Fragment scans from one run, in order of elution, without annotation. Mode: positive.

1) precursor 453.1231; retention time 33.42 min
m/z	Intensität
223.0049	244
240.9897	24
279.0829	68
297.1904	11
397.0298	1000
397.8168	17

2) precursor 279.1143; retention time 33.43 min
m/z	Intensität
205.0586	197
223.1133	1000
249.1172	35
250.1015	105

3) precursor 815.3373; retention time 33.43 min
m/z	Intensität
185.0812	374
429.2032	567
459.8977	400
506.9058	549
530.8776	494
596.3448	610
605.7058	321
698.1697	1000
731.2117	557
741.7740	363
780.2386	872
795.4005	668
811.3536	743

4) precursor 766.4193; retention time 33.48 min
m/z	Intensität
128.1069	1000
146.1175	453
184.0728	544
200.0691	21
206.1034	18
291.8688	18
313.8735	21
397.3171	22
464.2570	16
468.4901	19
509.1745	25
565.2402	29
568.8834	22
575.6254	19
601.3910	20
646.0788	23
668.4766	73

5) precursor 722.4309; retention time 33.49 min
m/z	Intensität
184.0829	335
345.1102	75
352.9785	49
380.6920	93
396.1607	198
441.0720	67
442.8742	45
468.3902	255
476.9799	89
478.4459	1000
496.2475	810
540.4387	43
622.1754	206
623.1577	236
679.1455	89
681.7354	102
703.6205	241
706.2211	119

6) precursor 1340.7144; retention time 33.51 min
m/z	Intensität
368.1954	34
520.9828	30
588.3076	34
596.3009	54
664.4112	27
672.7405	30
719.4117	1000
720.4333	849
721.6434	31
737.3962	27
1057.0510	28
1087.8601	29
1092.4497	35
1152.5015	32
1255.5682	44
1281.2548	31
1318.4202	45
1330.8478	58

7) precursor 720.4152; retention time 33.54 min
m/z	Intensität
184.1148	1000
260.9884	119
297.1472	207
367.2312	144
379.0470	95
514.0540	210
515.1475	593
516.4491	362
621.7732	185
637.1324	147
646.3420	234
649.4133	133
659.2900	141
660.4484	198
661.3077	354
665.2328	346
677.5288	416
701.6116	166

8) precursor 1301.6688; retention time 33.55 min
m/z	Intensität
584.0070	287
631.6409	91
637.5157	126
681.2820	94
964.5520	123
1017.4006	114
1026.5332	94
1059.8428	198
1079.3911	148
1115.0698	92
1216.8899	114
1243.4736	273
1245.7159	111
1266.0018	130
1283.8949	1000
1284.5543	148
1286.2744	71
1299.5800	83

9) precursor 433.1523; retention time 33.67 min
m/z	Intensität
159.0353	24
164.9253	11
175.0673	10
196.9670	10
205.0302	13
215.1319	78
220.8674	21
223.1271	60
245.0849	145
246.1968	13
261.0460	10
279.1358	298
280.1673	12
320.9919	478
377.0736	912
390.0457	9
433.1560	1000

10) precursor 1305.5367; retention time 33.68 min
m/z	Intensität
629.1696	16
668.2047	13
669.2004	46
683.2308	142
684.2347	252
685.2310	1000
1298.4647	11
1305.5430	19

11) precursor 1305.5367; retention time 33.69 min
m/z	Intensität
668.4075	12
669.3403	35
683.2939	186
684.2820	313
685.2397	1000
1037.4944	18

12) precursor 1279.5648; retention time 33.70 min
m/z	Intensität
624.0043	218
643.3281	858
659.2942	411
730.2784	241
910.4109	310
982.8059	567
988.6708	306
1033.0872	444
1104.2307	315
1145.0432	460
1156.9481	299
1217.5571	582
1226.1064	240
1229.8811	453
1235.4454	1000
1251.4623	259
1260.7954	426
1264.8939	614

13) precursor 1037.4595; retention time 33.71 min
m/z	Intensität
337.2331	235
417.1227	186
659.3893	247
680.6522	292
726.9877	700
729.8425	337
830.7573	628
919.3241	1000
925.5697	653
957.1553	496
962.3199	467
974.1107	750
977.4133	379
980.3115	927
981.4030	246
993.3295	466
999.6565	490
1019.6702	732

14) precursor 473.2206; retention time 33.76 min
m/z	Intensität
117.0098	10
147.0203	49
147.1164	11
165.0308	48
210.9921	15
229.0018	22
305.0334	21
305.1295	45
361.0935	63
361.1923	1000
387.1492	11
417.1578	360
417.2546	795
473.2207	287

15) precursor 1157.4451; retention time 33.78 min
m/z	Intensität
209.8174	10
317.0549	36
335.0642	19
388.8434	11
417.1068	26
465.0452	22
481.0798	69
509.1713	13
510.1733	11
628.1718	11
629.1706	32
667.1905	15
668.2026	37
669.1992	186
683.2294	93
684.2329	169
685.2301	1000
1101.3632	12

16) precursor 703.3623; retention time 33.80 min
m/z	Intensität
184.0925	1000
241.2453	448
261.0349	511
516.4988	932
538.3771	296
558.9285	499
566.8206	753
600.6223	448
644.2734	538
645.4230	515
646.4301	557
648.3866	606
655.7626	368
660.6303	777
673.3922	477
681.9869	454
684.7965	362
686.3383	689

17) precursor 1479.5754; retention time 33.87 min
m/z	Intensität
602.6279	276
603.6282	192
754.5807	359
808.6764	225
876.9259	259
877.7278	212
878.6086	430
1007.5072	1000
1058.8923	225
1201.3698	163
1221.8362	333
1246.7380	392
1247.9673	247
1306.0422	145
1419.5781	680
1421.8951	163
1433.8958	154
1458.8365	328

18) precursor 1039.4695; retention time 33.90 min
m/z	Intensität
573.3903	563
643.3734	417
645.4589	315
736.7861	506
741.2621	379
877.2856	496
901.6333	381
927.3175	566
935.6698	369
954.4928	1000
962.5026	637
966.8578	399
979.5063	650
995.6072	419
1001.8903	483
1003.4098	966
1009.8275	395
1021.6876	897

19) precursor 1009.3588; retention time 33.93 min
m/z	Intensität
895.6069	20
896.3153	70
897.3077	207
951.6254	57
952.4076	453
953.3267	1000
954.4094	15

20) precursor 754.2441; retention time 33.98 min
m/z	Intensität
184.0416	612
325.3668	75
335.3556	117
336.0914	82
338.2511	144
395.3451	92
549.1416	89
553.3564	70
600.6846	193
655.6056	227
679.5409	124
691.4906	85
695.4640	829
697.4319	105
729.1755	94
735.5735	1000
736.5554	457
737.7284	112

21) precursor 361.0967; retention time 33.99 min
m/z	Intensität
117.1554	11
146.9967	56
159.0573	14
165.0924	39
199.9315	10
211.0106	48
212.1084	11
215.1642	12
223.0885	42
241.1569	11
249.1363	30
279.2178	37
287.1168	13
297.0441	12
305.0677	1000
306.0930	63
331.1459	47
343.1870	27

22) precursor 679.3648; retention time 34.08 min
m/z	Intensität
184.0439	446
319.3969	169
323.2350	163
418.3300	120
549.0169	391
577.4978	133
600.5369	141
605.6296	131
616.1968	117
618.2920	155
621.6883	165
634.5339	125
636.5914	157
652.1900	123
660.7990	261
661.5624	698
662.5602	1000
671.0946	231

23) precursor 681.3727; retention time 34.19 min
m/z	Intensität
184.0329	579
263.1740	258
501.4875	298
540.4307	295
557.5272	296
583.6387	380
596.4473	234
621.4773	416
623.1581	336
624.1931	244
625.3641	598
626.1658	255
635.0762	230
638.6641	478
651.4395	233
662.4856	493
663.4202	1000
664.4234	992

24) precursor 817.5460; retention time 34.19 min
m/z	Intensität
120.9659	199
163.1115	160
184.0730	1000
185.0773	91
219.1740	609
283.0192	80
311.2599	56
337.2728	91
339.2882	235
359.2558	80
361.2686	73
381.2412	118
387.2917	60
457.2320	77
459.2434	71
479.2171	124
481.2350	67
507.2513	61

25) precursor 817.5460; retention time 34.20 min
m/z	Intensität
184.0097	101
381.2790	114
431.2784	114
457.2318	263
459.3059	457
461.1880	249
462.2388	135
463.2409	97
464.3413	136
479.2464	1000
481.2954	513
507.2112	490
576.3712	433
632.4491	479
688.3745	148
696.5161	96
758.6250	154
799.6199	437

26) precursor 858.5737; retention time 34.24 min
m/z	Intensität
183.9823	1000
597.4575	138
598.5032	92
652.7769	64
673.5198	191
678.6736	69
771.5676	327
772.2860	87
799.4205	335
802.5415	85
823.1830	163
829.5616	71
832.1742	73
833.1865	73
835.0464	108
839.9807	69
840.6000	573
841.5593	132

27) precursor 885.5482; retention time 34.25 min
m/z	Intensität
100.9138	17
111.9102	14
124.0732	14
124.9993	23
184.0730	1000
185.0766	102
243.2100	19
250.8892	14
267.2107	39
283.0176	33
285.2213	72
341.2473	146
341.3052	130
359.2534	16
421.2570	14
601.9868	18
625.5186	54
680.8554	15

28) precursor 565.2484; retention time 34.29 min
m/z	Intensität
159.0790	13
215.1503	21
241.2408	37
243.1808	10
271.1751	120
279.0867	35
335.1674	174
364.2295	25
365.2961	20
371.0287	17
423.4293	50
424.3654	171
453.1691	77
504.5101	53
509.2026	1000
546.4280	113
547.3887	701
548.4120	36

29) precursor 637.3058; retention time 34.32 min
m/z	Intensität
127.1364	15
147.1173	43
149.8894	17
156.9982	15
158.9832	14
184.0732	77
239.0466	22
295.1090	20
325.0904	16
337.0235	171
393.0857	326
413.0578	21
459.1231	16
469.1172	96
509.1635	34
525.1791	563
581.2415	1000
637.3036	78

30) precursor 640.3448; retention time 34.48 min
m/z	Intensität
256.8884	454
289.2473	258
300.1121	242
331.1749	411
346.1422	414
402.3453	305
408.1846	234
452.3589	210
508.4550	386
520.2141	359
552.5901	347
555.3089	385
579.2951	237
594.5527	243
596.5042	369
616.1071	498
622.5356	1000
623.2792	713

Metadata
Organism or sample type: Homo sapiens
Acquired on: LTQ Orbitrap Velos
This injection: method: lipidomics LC-MS/MS, positive mode, C18 column, LTQ Orbitrap Velos; extract: MPLEx chloroform/methanol, organic phase (lipids); treatment: pandemic H1N1 influenza virus (Cal04); strain: Calu-3; material: cultured lung cells, lipid extract; time: 12 h
Title: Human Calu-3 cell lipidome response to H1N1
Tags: omics, lipidomics, H7N9
